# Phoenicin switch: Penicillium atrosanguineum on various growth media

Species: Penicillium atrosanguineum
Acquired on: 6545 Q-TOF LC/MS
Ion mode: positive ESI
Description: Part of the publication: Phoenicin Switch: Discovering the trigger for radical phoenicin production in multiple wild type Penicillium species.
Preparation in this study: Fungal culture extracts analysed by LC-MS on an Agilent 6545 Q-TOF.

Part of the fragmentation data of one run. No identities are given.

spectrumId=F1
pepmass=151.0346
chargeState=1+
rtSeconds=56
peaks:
	(66.0185 43)
	(68.9822 28)
	(110.0090 100)
//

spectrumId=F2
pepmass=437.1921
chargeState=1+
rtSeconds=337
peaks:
	(107.0852 15)
	(135.1262 10)
	(252.0705 33)
	(437.1909 100)
//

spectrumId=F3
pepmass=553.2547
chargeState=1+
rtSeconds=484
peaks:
	(95.0844 8)
	(101.0689 11)
	(176.1222 7)
	(419.1816 28)
	(553.2571 100)
//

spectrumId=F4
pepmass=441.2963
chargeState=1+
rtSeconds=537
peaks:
	(315.1540 19)
	(441.2960 100)
//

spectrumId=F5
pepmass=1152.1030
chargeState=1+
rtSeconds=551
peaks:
	(587.5485 48)
	(588.2234 2)
	(588.5508 3)
	(1105.4565 2)
	(1152.1040 100)
//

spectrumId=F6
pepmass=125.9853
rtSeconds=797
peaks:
	(40.9689 19)
	(84.9592 100)
	(97.9607 12)
//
